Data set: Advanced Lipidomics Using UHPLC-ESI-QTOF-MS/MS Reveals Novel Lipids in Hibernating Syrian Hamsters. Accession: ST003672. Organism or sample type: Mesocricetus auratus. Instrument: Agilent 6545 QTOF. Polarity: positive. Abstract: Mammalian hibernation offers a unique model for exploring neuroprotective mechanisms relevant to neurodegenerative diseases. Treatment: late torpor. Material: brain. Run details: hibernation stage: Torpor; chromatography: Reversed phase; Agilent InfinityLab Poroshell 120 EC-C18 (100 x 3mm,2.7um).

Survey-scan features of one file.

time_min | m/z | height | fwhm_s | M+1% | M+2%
15.99 | 927.780 | 6.2e2 | 7 | - | -
15.99 | 911.008 | 4.5e2 | 9 | - | -
16.01 | 901.761 | 3.2e3 | 10 | 65 | 28
16.01 | 500.379 | 5.7e2 | 6 | - | -
16.03 | 405.368 | 1.1e3 | 355 | - | -
16.03 | 185.168 | 9.9e2 | 153 | - | -
16.03 | 103.956 | 7.8e2 | 30 | - | -
16.03 | 477.310 | 7.6e2 | 330 | - | -
16.03 | 228.196 | 7.4e2 | 22 | - | -
16.03 | 973.891 | 6.9e2 | 28 | 85 | -
16.03 | 251.185 | 6.2e2 | 26 | - | -
16.03 | 538.948 | 5.4e2 | 13 | - | -
16.03 | 402.233 | 5.3e2 | 7 | - | -
16.03 | 267.053 | 5.2e2 | 38 | - | -
16.03 | 620.952 | 4.9e2 | 6 | - | -
16.04 | 168.150 | 6.4e2 | 16 | - | -
16.04 | 823.749 | 5.4e2 | 31 | - | -
16.04 | 181.171 | 5.4e2 | 14 | - | -
16.04 | 484.410 | 5.3e2 | 38 | - | -
16.04 | 361.223 | 4.9e2 | 38 | - | -
16.04 | 1000.914 | 4.8e2 | 14 | - | -
16.06 | 171.157 | 2.2e3 | 383 | - | -
16.06 | 227.218 | 6.6e2 | 6 | - | -
16.06 | 256.299 | 5.6e2 | 34 | - | -
16.06 | 409.002 | 5.6e2 | 23 | - | -
16.06 | 533.977 | 5.3e2 | 14 | - | -
16.06 | 458.324 | 4.8e2 | 9 | - | -
16.08 | 449.034 | 7.5e2 | 295 | - | -
16.08 | 797.016 | 6.0e2 | 55 | - | -
16.08 | 528.408 | 6.0e2 | 17 | - | -
16.08 | 498.424 | 4.9e2 | 9 | - | -
16.08 | 481.398 | 4.8e2 | 13 | - | -
16.09 | 355.368 | 9.2e2 | 344 | - | -
16.09 | 776.572 | 7.7e2 | 305 | - | -
16.09 | 355.033 | 6.2e2 | 21 | - | -
16.09 | 358.367 | 5.2e2 | 6 | - | -
16.11 | 392.354 | 5.8e2 | 37 | - | -
16.11 | 898.970 | 5.4e2 | 22 | - | -
16.11 | 167.117 | 5.2e2 | 5 | - | -
16.11 | 542.426 | 5.1e2 | 10 | - | -
